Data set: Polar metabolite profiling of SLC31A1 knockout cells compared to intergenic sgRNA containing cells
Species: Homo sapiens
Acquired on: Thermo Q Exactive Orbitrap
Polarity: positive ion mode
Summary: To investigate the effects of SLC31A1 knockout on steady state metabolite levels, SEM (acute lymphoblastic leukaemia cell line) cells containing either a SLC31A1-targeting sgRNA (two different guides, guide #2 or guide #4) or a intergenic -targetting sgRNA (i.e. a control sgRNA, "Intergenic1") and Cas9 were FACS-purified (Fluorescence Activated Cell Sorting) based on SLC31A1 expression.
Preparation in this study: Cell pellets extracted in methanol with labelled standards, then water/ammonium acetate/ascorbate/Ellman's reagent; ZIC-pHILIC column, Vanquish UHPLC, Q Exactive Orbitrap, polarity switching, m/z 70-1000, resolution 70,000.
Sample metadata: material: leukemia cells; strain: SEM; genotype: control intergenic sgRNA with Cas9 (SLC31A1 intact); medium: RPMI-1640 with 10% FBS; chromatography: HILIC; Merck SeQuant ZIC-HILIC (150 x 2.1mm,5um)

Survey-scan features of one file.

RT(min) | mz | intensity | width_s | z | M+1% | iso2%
8.70 | 404.118 | 5.8e5 | 33 | - | - | -
8.70 | 239.066 | 5.6e5 | 25 | - | - | -
8.70 | 375.091 | 5.6e5 | 21 | - | - | -
8.70 | 155.034 | 5.5e5 | 14 | - | - | -
8.70 | 304.113 | 5.5e5 | 10 | - | - | -
8.70 | 281.076 | 5.5e5 | 13 | - | - | -
8.70 | 354.082 | 5.4e5 | 15 | - | - | -
8.70 | 332.146 | 5.4e5 | 10 | - | - | -
8.70 | 327.070 | 5.4e5 | 14 | - | - | -
8.70 | 136.060 | 5.2e5 | 7 | - | - | -
8.70 | 256.102 | 4.9e5 | 10 | - | - | -
8.70 | 293.134 | 4.8e5 | 9 | - | - | -
8.70 | 173.044 | 4.5e5 | 17 | - | - | -
8.70 | 361.123 | 4.3e5 | 41 | - | - | -
8.70 | 264.071 | 4.2e5 | 15 | - | - | -
8.70 | 375.198 | 4.1e5 | 13 | - | - | -
8.70 | 303.069 | 3.7e5 | 13 | - | - | -
8.70 | 351.092 | 3.6e5 | 14 | - | - | -
8.70 | 420.113 | 3.3e5 | 23 | - | - | -
8.70 | 191.055 | 2.9e5 | 13 | - | - | -
8.72 | 334.113 | 2.1e6 | 63 | - | - | -
8.72 | 260.087 | 1.7e6 | 9 | - | - | -
8.72 | 364.123 | 1.5e6 | 34 | - | - | -
8.72 | 263.123 | 1.5e6 | 14 | - | - | -
8.72 | 135.055 | 1.4e6 | 13 | - | - | -
8.72 | 310.113 | 1.2e6 | 54 | - | - | -
8.72 | 289.103 | 1.2e6 | 48 | - | - | -
8.72 | 295.056 | 9.2e5 | 9 | - | - | -
8.72 | 394.134 | 8.1e5 | 26 | - | - | -
8.72 | 176.055 | 8.0e5 | 13 | - | - | -
8.72 | 319.113 | 7.2e5 | 71 | - | - | -
8.72 | 204.050 | 7.0e5 | 8 | - | - | -
8.72 | 222.116 | 6.7e5 | 15 | - | - | -
8.72 | 376.123 | 6.6e5 | 25 | - | - | -
8.72 | 341.097 | 6.2e5 | 15 | - | - | -
8.72 | 270.061 | 5.5e5 | 29 | - | - | -
8.72 | 302.098 | 4.6e5 | 9 | - | - | -
8.72 | 122.024 | 4.4e5 | 10 | - | - | -
8.72 | 189.051 | 3.8e5 | 9 | - | - | -
8.72 | 317.047 | 3.8e5 | 7 | - | - | -
8.72 | 354.139 | 3.8e5 | 23 | - | - | -
8.72 | 221.055 | 3.5e5 | 33 | - | - | -
8.72 | 180.066 | 3.1e5 | 11 | - | - | -
8.74 | 324.128 | 1.9e6 | 17 | - | - | -
8.74 | 124.039 | 1.2e6 | 42 | - | - | -
8.74 | 446.129 | 7.2e5 | 13 | - | - | -
8.74 | 313.103 | 6.3e5 | 32 | - | - | -
8.74 | 216.098 | 6.1e5 | 15 | - | - | -
8.74 | 371.108 | 5.1e5 | 17 | - | - | -
8.74 | 345.129 | 4.5e5 | 64 | - | - | -
8.74 | 240.050 | 4.5e5 | 17 | - | - | -
8.74 | 340.102 | 4.1e5 | 6 | - | - | -
8.74 | 329.005 | 3.5e5 | 31 | - | - | -
8.74 | 212.109 | 3.2e5 | 9 | - | - | -
8.74 | 414.123 | 3.1e5 | 10 | - | - | -
8.74 | 143.034 | 2.9e5 | 15 | - | - | -
8.76 | 127.050 | 9.8e5 | 13 | - | - | -
8.76 | 251.066 | 3.1e5 | 7 | - | - | -
8.78 | 193.061 | 1.1e6 | 17 | - | - | -
8.78 | 327.118 | 4.9e5 | 68 | - | - | -
8.80 | 152.034 | 1.7e6 | 15 | - | - | -
8.80 | 165.066 | 1.3e6 | 14 | - | - | -
8.80 | 274.111 | 3.4e5 | 18 | - | - | -
8.80 | 186.095 | 3.0e5 | 39 | - | - | -
8.82 | 74.096 | 1.7e6 | 15 | - | - | -
8.82 | 78.067 | 1.7e6 | 13 | - | - | -
8.82 | 395.015 | 8.1e5 | 25 | - | - | -
8.84 | 107.065 | 1.8e6 | 11 | - | - | -
8.84 | 258.087 | 6.6e5 | 5 | - | - | -
8.84 | 124.073 | 3.6e5 | 10 | - | - | -
8.84 | 164.067 | 3.0e5 | 8 | - | - | -
8.84 | 271.044 | 3.0e5 | 11 | - | - | -
8.84 | 292.113 | 3.0e5 | 7 | - | - | -
8.86 | 110.071 | 2.2e6 | 11 | - | - | -
8.86 | 391.063 | 8.6e5 | 21 | - | - | -
8.86 | 133.074 | 7.7e5 | 5 | - | - | -
8.86 | 362.083 | 6.9e5 | 7 | - | - | -
8.86 | 229.118 | 5.4e5 | 13 | - | - | -
8.88 | 164.085 | 1.7e6 | 11 | - | - | -
8.88 | 86.096 | 5.9e5 | 10 | - | - | -
8.88 | 402.132 | 5.6e5 | 8 | - | - | -
8.88 | 294.109 | 4.7e5 | 10 | - | - | -
8.88 | 284.106 | 4.7e5 | 6 | - | - | -
8.88 | 123.044 | 4.1e5 | 9 | - | - | -
8.88 | 132.116 | 2.7e5 | 9 | - | - | -
8.88 | 149.071 | 2.4e5 | 59 | - | - | -
8.90 | 666.131 | 1.2e6 | 13 | - | - | -
8.90 | 164.091 | 9.0e5 | 21 | - | - | -
8.90 | 113.071 | 3.3e5 | 11 | - | - | -
8.90 | 296.065 | 3.2e5 | 7 | - | - | -
8.90 | 445.977 | 2.8e5 | 61 | - | - | -
8.92 | 355.022 | 1.2e6 | 21 | - | - | -
8.92 | 98.984 | 8.1e5 | 9 | - | - | -
8.92 | 135.095 | 6.6e5 | 10 | - | - | -
8.92 | 71.073 | 5.3e5 | 10 | - | - | -
8.92 | 114.066 | 3.7e5 | 7 | - | - | -
8.92 | 117.076 | 3.1e5 | 9 | - | - | -
8.92 | 292.114 | 2.3e5 | 7 | - | - | -
8.93 | 432.143 | 5.1e5 | 9 | - | - | -
8.93 | 290.135 | 3.9e5 | 9 | - | - | -
8.93 | 166.062 | 3.5e5 | 10 | - | - | -
8.93 | 191.164 | 3.0e5 | 14 | - | - | -
8.95 | 667.133 | 4.6e5 | 8 | - | - | -
8.95 | 392.287 | 3.4e5 | 32 | - | - | -
8.95 | 240.142 | 2.9e5 | 46 | - | - | -
8.97 | 215.066 | 2.3e6 | 14 | 1 | 9 | -
8.97 | 133.063 | 8.2e5 | 10 | - | - | -
8.97 | 323.108 | 5.7e5 | 13 | - | - | -
8.97 | 221.065 | 2.6e5 | 13 | - | - | -
8.99 | 197.056 | 6.5e5 | 16 | - | - | -
8.99 | 299.123 | 4.2e5 | 24 | - | - | -
8.99 | 180.029 | 4.1e5 | 15 | - | - | -
8.99 | 392.055 | 4.0e5 | 11 | - | - | -
8.99 | 378.139 | 2.6e5 | 28 | - | - | -
8.99 | 428.082 | 2.3e5 | 10 | - | - | -
9.01 | 149.044 | 7.2e5 | 10 | - | - | -
9.01 | 405.209 | 3.9e5 | 14 | - | - | -
9.01 | 230.079 | 3.7e5 | 10 | - | - | -
9.01 | 287.095 | 2.9e5 | 11 | - | - | -
9.01 | 269.077 | 2.8e5 | 16 | - | - | -
9.01 | 205.090 | 2.3e5 | 13 | - | - | -
9.01 | 426.123 | 2.3e5 | 13 | - | - | -
9.03 | 358.114 | 2.0e6 | 9 | - | - | -
9.03 | 189.037 | 1.7e6 | 9 | - | - | -
9.03 | 182.045 | 1.6e6 | 15 | - | - | -
9.03 | 363.070 | 1.1e6 | 9 | - | - | -
9.03 | 211.071 | 6.8e5 | 15 | - | - | -
9.03 | 304.113 | 6.2e5 | 10 | - | - | -
9.03 | 305.067 | 4.4e5 | 8 | - | - | -
9.03 | 359.108 | 4.0e5 | 18 | - | - | -
9.03 | 131.082 | 3.7e5 | 13 | - | - | -
9.03 | 187.126 | 3.4e5 | 61 | - | - | -
9.03 | 357.129 | 2.8e5 | 21 | - | - | -
9.03 | 141.999 | 2.7e5 | 11 | - | - | -
9.03 | 184.081 | 2.5e5 | 7 | - | - | -
9.03 | 420.113 | 2.5e5 | 5 | - | - | -
9.03 | 270.054 | 2.5e5 | 21 | - | - | -
9.03 | 436.144 | 2.2e5 | 8 | - | - | -
9.05 | 275.087 | 9.6e5 | 11 | - | - | -
9.05 | 365.118 | 6.1e5 | 11 | - | - | -
9.05 | 430.135 | 5.0e5 | 8 | - | - | -
9.05 | 384.113 | 4.7e5 | 11 | - | - | -
9.05 | 379.029 | 4.4e5 | 8 | - | - | -
9.05 | 357.118 | 4.0e5 | 10 | - | - | -
9.05 | 347.108 | 3.4e5 | 18 | - | - | -
9.05 | 246.061 | 3.4e5 | 17 | - | - | -
9.05 | 362.073 | 3.4e5 | 8 | - | - | -
9.05 | 212.103 | 3.0e5 | 16 | - | - | -
9.05 | 273.071 | 2.8e5 | 10 | - | - | -
9.05 | 361.123 | 2.8e5 | 47 | - | - | -
9.05 | 281.106 | 2.4e5 | 18 | - | - | -
9.05 | 302.098 | 2.3e5 | 7 | - | - | -
9.07 | 350.107 | 2.1e6 | 14 | 1 | 20 | -
9.07 | 306.118 | 2.0e6 | 11 | 1 | 18 | -
9.07 | 205.082 | 7.8e5 | 17 | - | - | -
9.07 | 180.087 | 6.7e5 | 15 | - | - | -
9.07 | 367.134 | 4.7e5 | 13 | - | - | -
9.07 | 155.107 | 3.6e5 | 41 | - | - | -
9.07 | 300.107 | 3.1e5 | 16 | - | - | -
9.07 | 258.055 | 3.0e5 | 21 | - | - | -
9.07 | 207.097 | 2.7e5 | 11 | - | - | -
9.09 | 259.092 | 2.3e6 | 13 | 1 | 12 | -
9.09 | 229.082 | 1.7e6 | 11 | - | - | -
9.09 | 204.044 | 1.3e6 | 24 | - | - | -
9.09 | 257.077 | 1.0e6 | 13 | - | - | -
9.09 | 440.140 | 7.0e5 | 18 | - | - | -
9.09 | 336.128 | 6.8e5 | 16 | - | - | -
9.09 | 345.092 | 6.7e5 | 9 | - | - | -
9.09 | 382.134 | 6.5e5 | 22 | - | - | -
9.09 | 329.097 | 6.5e5 | 10 | - | - | -
9.09 | 317.097 | 5.8e5 | 15 | - | - | -
9.09 | 422.129 | 5.0e5 | 15 | - | - | -
9.09 | 177.087 | 4.3e5 | 14 | - | - | -
9.09 | 163.079 | 3.6e5 | 11 | - | - | -
9.09 | 212.106 | 3.6e5 | 16 | - | - | -
9.09 | 188.103 | 3.0e5 | 10 | - | - | -
9.09 | 266.065 | 3.0e5 | 25 | - | - | -
9.09 | 412.145 | 2.9e5 | 20 | - | - | -
9.09 | 233.085 | 2.8e5 | 18 | - | - | -
9.09 | 342.081 | 2.8e5 | 11 | - | - | -
9.09 | 197.044 | 2.8e5 | 11 | - | - | -
9.09 | 433.145 | 2.8e5 | 15 | - | - | -
9.09 | 108.065 | 2.6e5 | 14 | - | - | -
9.09 | 328.123 | 2.6e5 | 5 | - | - | -
9.09 | 406.133 | 2.6e5 | 20 | - | - | -
9.09 | 335.108 | 2.5e5 | 20 | - | - | -
9.09 | 505.166 | 2.4e5 | 10 | - | - | -
9.09 | 544.174 | 2.3e5 | 8 | - | - | -
9.11 | 318.118 | 1.4e6 | 14 | - | - | -
9.11 | 410.129 | 9.6e5 | 15 | - | - | -
9.11 | 166.071 | 9.5e5 | 14 | - | - | -
9.11 | 261.058 | 9.1e5 | 16 | - | - | -
9.11 | 184.108 | 8.3e5 | 16 | - | - | -
9.11 | 378.102 | 6.7e5 | 17 | - | - | -
9.11 | 356.097 | 4.8e5 | 23 | - | - | -
9.11 | 337.092 | 4.0e5 | 23 | - | - | -
9.11 | 212.086 | 3.5e5 | 16 | - | - | -
9.11 | 296.076 | 3.3e5 | 20 | - | - | -
9.11 | 233.113 | 3.1e5 | 16 | - | - | -
9.11 | 224.076 | 3.1e5 | 10 | - | - | -
9.11 | 335.144 | 2.9e5 | 9 | - | - | -
9.11 | 305.098 | 2.9e5 | 16 | - | - | -
9.11 | 338.086 | 2.7e5 | 30 | - | - | -
9.11 | 452.139 | 2.5e5 | 21 | - | - | -
9.11 | 295.113 | 2.5e5 | 32 | - | - | -
9.11 | 293.134 | 2.5e5 | 15 | - | - | -
9.11 | 279.159 | 2.3e5 | 38 | - | - | -
9.11 | 96.044 | 2.2e5 | 11 | - | - | -
9.13 | 148.060 | 1.8e6 | 8 | - | - | -
9.13 | 298.055 | 4.6e5 | 9 | - | - | -
9.13 | 282.060 | 4.1e5 | 16 | - | - | -
9.13 | 318.081 | 3.8e5 | 17 | - | - | -
9.13 | 354.139 | 3.6e5 | 10 | - | - | -
9.13 | 231.047 | 3.6e5 | 7 | - | - | -
9.13 | 323.116 | 2.9e5 | 14 | - | - | -
9.13 | 424.145 | 2.9e5 | 18 | - | - | -
9.13 | 366.139 | 2.8e5 | 28 | - | - | -
9.13 | 317.086 | 2.7e5 | 18 | - | - | -
9.13 | 330.129 | 2.6e5 | 9 | - | - | -
9.13 | 432.113 | 2.5e5 | 7 | - | - | -
9.14 | 323.095 | 1.1e6 | 12 | - | - | -
9.14 | 72.081 | 8.7e5 | 12 | - | - | -
9.14 | 303.118 | 8.6e5 | 15 | - | - | -
9.14 | 287.123 | 4.5e5 | 17 | - | - | -
9.14 | 288.055 | 2.5e5 | 24 | - | - | -
9.16 | 257.066 | 1.3e6 | 10 | - | - | -
9.16 | 300.119 | 6.9e5 | 9 | - | - | -
9.16 | 269.065 | 4.4e5 | 13 | - | - | -
9.16 | 327.008 | 3.2e5 | 63 | - | - | -
9.16 | 349.123 | 2.8e5 | 9 | - | - | -
9.18 | 355.068 | 1.4e6 | 32 | - | - | -
9.18 | 270.108 | 6.6e5 | 14 | - | - | -
9.18 | 339.108 | 5.7e5 | 7 | - | - | -
9.18 | 192.040 | 2.6e5 | 8 | - | - | -
9.18 | 147.055 | 2.6e5 | 9 | - | - | -
9.18 | 383.217 | 2.4e5 | 36 | - | - | -
9.18 | 168.138 | 2.2e5 | 45 | - | - | -
9.20 | 360.139 | 8.9e5 | 10 | - | - | -
9.20 | 288.069 | 8.3e5 | 20 | - | - | -
9.20 | 253.082 | 7.3e5 | 10 | - | - | -
9.20 | 113.071 | 2.3e5 | 37 | - | - | -
9.22 | 128.082 | 3.3e5 | 9 | - | - | -
9.22 | 313.175 | 2.8e5 | 9 | - | - | -
9.24 | 213.051 | 5.6e5 | 17 | - | - | -
9.24 | 428.036 | 4.1e5 | 13 | - | - | -
9.24 | 371.041 | 2.8e5 | 16 | - | - | -
9.26 | 147.070 | 2.2e6 | 10 | - | - | -
9.26 | 73.789 | 3.7e5 | 5 | - | - | -
9.26 | 191.164 | 3.1e5 | 38 | - | - | -
9.26 | 239.102 | 2.3e5 | 9 | - | - | -
9.28 | 130.011 | 1.1e6 | 3 | - | - | -
9.28 | 110.027 | 9.4e5 | 10 | - | - | -
9.28 | 147.030 | 9.2e5 | 3 | - | - | -
9.28 | 147.068 | 8.2e5 | 14 | - | - | -
9.28 | 542.068 | 6.1e5 | 13 | - | - | -
9.28 | 241.154 | 3.1e5 | 62 | - | - | -
9.28 | 85.052 | 3.0e5 | 5 | - | - | -
9.30 | 169.058 | 1.1e6 | 10 | - | - | -
9.30 | 293.145 | 3.7e5 | 7 | - | - | -
9.32 | 148.073 | 2.4e6 | 12 | 1 | 6 | -
9.32 | 368.118 | 7.6e5 | 20 | - | - | -
9.32 | 123.040 | 5.9e5 | 47 | - | - | -
9.34 | 201.051 | 2.1e6 | 10 | 1 | 8 | -
9.34 | 315.071 | 1.1e6 | 33 | - | - | -
9.34 | 183.040 | 9.9e5 | 10 | - | - | -
9.34 | 444.113 | 7.7e5 | 17 | - | - | -
9.34 | 153.029 | 7.6e5 | 9 | - | - | -
9.34 | 235.634 | 6.9e5 | 13 | - | - | -
9.34 | 193.037 | 4.8e5 | 9 | - | - | -
9.34 | 152.034 | 3.2e5 | 26 | - | - | -
9.34 | 80.049 | 2.7e5 | 13 | - | - | -
9.34 | 225.054 | 2.6e5 | 12 | - | - | -
9.34 | 164.055 | 2.4e5 | 21 | - | - | -
9.36 | 147.071 | 2.4e6 | 12 | - | - | -
9.36 | 130.045 | 2.2e6 | 12 | - | - | -
9.36 | 302.087 | 1.5e6 | 29 | 1 | 19 | -
9.36 | 130.010 | 1.4e6 | 8 | - | - | -
9.36 | 219.061 | 1.3e6 | 9 | - | - | -
9.36 | 147.028 | 1.2e6 | 9 | - | - | -
9.36 | 243.061 | 5.3e5 | 16 | - | - | -
9.36 | 147.126 | 5.1e5 | 9 | - | - | -
9.36 | 201.123 | 3.7e5 | 24 | - | - | -
9.36 | 242.077 | 3.3e5 | 8 | - | - | -
9.37 | 173.045 | 4.5e5 | 10 | - | - | -
9.37 | 231.061 | 3.4e5 | 17 | - | - | -
9.39 | 206.102 | 1.9e6 | 16 | - | - | -
9.39 | 167.049 | 7.4e5 | 9 | - | - | -
9.39 | 187.071 | 6.2e5 | 23 | - | - | -
9.39 | 257.113 | 2.8e5 | 26 | - | - | -
9.39 | 366.057 | 2.5e5 | 6 | - | - | -
9.39 | 289.055 | 2.4e5 | 21 | - | - | -
9.41 | 370.134 | 7.1e5 | 18 | - | - | -
9.41 | 373.074 | 4.9e5 | 37 | - | - | -
9.41 | 190.119 | 2.4e5 | 12 | - | - | -
9.43 | 210.097 | 3.5e5 | 16 | - | - | -
9.43 | 297.060 | 2.9e5 | 28 | - | - | -
9.45 | 116.034 | 1.2e6 | 9 | - | - | -
9.45 | 144.982 | 1.1e6 | 43 | - | - | -
9.45 | 261.108 | 8.7e5 | 14 | - | - | -
9.45 | 198.040 | 8.1e5 | 12 | - | - | -
9.45 | 199.071 | 5.8e5 | 15 | - | - | -
9.45 | 199.108 | 4.5e5 | 29 | - | - | -
9.45 | 74.024 | 4.0e5 | 7 | - | - | -
9.45 | 164.067 | 3.6e5 | 40 | - | - | -
9.45 | 226.082 | 3.5e5 | 9 | - | - | -
9.45 | 163.050 | 2.9e5 | 14 | - | - | -
9.45 | 349.124 | 2.6e5 | 17 | - | - | -
9.45 | 212.104 | 2.6e5 | 6 | - | - | -
9.45 | 208.060 | 2.5e5 | 18 | - | - | -
9.45 | 237.196 | 2.3e5 | 20 | - | - | -
9.47 | 160.060 | 1.6e6 | 10 | - | - | -
9.47 | 361.183 | 1.4e6 | 12 | 1 | 19 | -
9.47 | 134.064 | 9.6e5 | 9 | - | - | -
9.47 | 473.119 | 8.2e5 | 10 | - | - | -
9.47 | 146.980 | 5.7e5 | 33 | - | - | -
9.47 | 393.102 | 5.2e5 | 21 | - | - | -
9.47 | 169.986 | 2.7e5 | 8 | - | - | -
9.47 | 483.145 | 2.3e5 | 6 | - | - | -
9.49 | 316.102 | 1.9e6 | 13 | 1 | 14 | -
9.49 | 212.056 | 1.3e6 | 24 | - | - | -
9.49 | 376.123 | 7.0e5 | 20 | - | - | -
9.49 | 189.087 | 6.8e5 | 15 | - | - | -
9.49 | 311.087 | 3.0e5 | 45 | - | - | -
9.49 | 207.040 | 2.9e5 | 6 | - | - | -
9.49 | 135.055 | 2.8e5 | 14 | - | - | -
9.49 | 224.055 | 2.4e5 | 17 | - | - | -
9.51 | 342.103 | 1.5e6 | 13 | - | - | -
9.51 | 394.134 | 1.1e6 | 17 | 1 | 22 | -
9.51 | 140.071 | 5.0e5 | 14 | - | - | -
9.51 | 296.097 | 4.7e5 | 15 | - | - | -
9.51 | 72.044 | 4.3e5 | 22 | - | - | -
9.51 | 371.108 | 4.1e5 | 15 | - | - | -
9.51 | 158.154 | 3.3e5 | 62 | - | - | -
9.51 | 304.113 | 2.9e5 | 13 | - | - | -
9.53 | 246.097 | 7.8e5 | 26 | - | - | -
9.53 | 299.123 | 7.7e5 | 13 | - | - | -
9.53 | 171.029 | 6.2e5 | 9 | - | - | -
9.53 | 227.066 | 3.8e5 | 18 | - | - | -
9.53 | 237.108 | 3.6e5 | 25 | - | - | -
9.53 | 212.105 | 3.6e5 | 15 | - | - | -
9.53 | 209.056 | 2.7e5 | 25 | - | - | -
9.53 | 356.118 | 2.3e5 | 17 | - | - | -
9.53 | 104.110 | 2.2e5 | 8 | - | - | -
9.55 | 247.045 | 2.3e6 | 10 | - | - | -
9.55 | 262.092 | 1.5e6 | 23 | - | - | -
9.55 | 277.103 | 1.1e6 | 18 | - | - | -
9.55 | 234.077 | 7.5e5 | 23 | - | - | -
9.55 | 248.124 | 6.1e5 | 15 | - | - | -
9.55 | 347.058 | 4.1e5 | 9 | - | - | -
9.55 | 223.092 | 3.4e5 | 17 | - | - | -
9.55 | 396.113 | 3.1e5 | 25 | - | - | -
9.55 | 285.069 | 2.9e5 | 10 | - | - | -
9.55 | 256.093 | 2.6e5 | 16 | - | - | -
9.55 | 348.129 | 2.5e5 | 22 | - | - | -
9.57 | 228.050 | 1.9e6 | 14 | 1 | 12 | -
9.57 | 245.077 | 1.5e6 | 14 | 1 | 9 | -
9.57 | 277.055 | 5.6e5 | 12 | - | - | -
9.57 | 205.118 | 3.4e5 | 24 | - | - | -
9.57 | 486.145 | 2.9e5 | 10 | - | - | -
9.57 | 433.095 | 2.8e5 | 18 | - | - | -
9.57 | 424.144 | 2.5e5 | 16 | - | - | -
9.59 | 86.060 | 2.2e6 | 12 | - | - | -
9.59 | 87.044 | 1.9e6 | 9 | - | - | -
9.59 | 101.060 | 1.8e6 | 10 | - | - | -
9.59 | 100.076 | 9.1e5 | 9 | - | - | -
9.59 | 162.082 | 5.1e5 | 13 | - | - | -
9.59 | 414.124 | 2.9e5 | 22 | - | - | -
9.59 | 166.098 | 2.6e5 | 36 | - | - | -
9.59 | 391.134 | 2.3e5 | 21 | - | - | -
9.61 | 174.076 | 1.4e6 | 18 | - | - | -
9.61 | 260.076 | 9.4e5 | 22 | - | - | -
9.61 | 145.061 | 9.0e5 | 10 | - | - | -
9.61 | 166.071 | 7.7e5 | 14 | - | - | -
9.61 | 403.084 | 7.3e5 | 15 | - | - | -
9.61 | 346.113 | 6.4e5 | 21 | - | - | -
9.61 | 266.123 | 3.9e5 | 25 | - | - | -
9.61 | 128.071 | 3.3e5 | 16 | - | - | -
9.61 | 136.039 | 3.3e5 | 14 | - | - | -
9.61 | 254.087 | 3.0e5 | 15 | - | - | -
9.61 | 162.021 | 2.8e5 | 9 | - | - | -
9.61 | 134.045 | 2.3e5 | 9 | - | - | -
9.61 | 218.102 | 2.2e5 | 16 | - | - | -
9.62 | 191.066 | 1.5e6 | 12 | - | - | -
9.62 | 154.050 | 8.4e5 | 17 | - | - | -
9.62 | 370.145 | 6.3e5 | 9 | - | - | -
9.62 | 227.114 | 2.7e5 | 7 | - | - | -
9.62 | 560.181 | 2.5e5 | 7 | - | - | -
9.64 | 363.092 | 1.4e6 | 21 | 1 | 17 | -
9.64 | 229.082 | 1.3e6 | 12 | - | - | -
9.64 | 126.055 | 1.3e6 | 15 | - | - | -
9.64 | 145.050 | 8.9e5 | 13 | - | - | -
9.64 | 345.081 | 7.3e5 | 21 | - | - | -
9.64 | 327.071 | 6.8e5 | 28 | - | - | -
9.64 | 438.124 | 6.0e5 | 23 | - | - | -
9.64 | 194.045 | 5.0e5 | 10 | - | - | -
9.64 | 425.044 | 3.5e5 | 12 | - | - | -
9.64 | 256.045 | 3.2e5 | 16 | - | - | -
9.64 | 155.045 | 3.0e5 | 21 | - | - | -
9.64 | 158.081 | 2.4e5 | 22 | - | - | -
9.66 | 280.102 | 2.0e6 | 22 | 1 | 13 | -
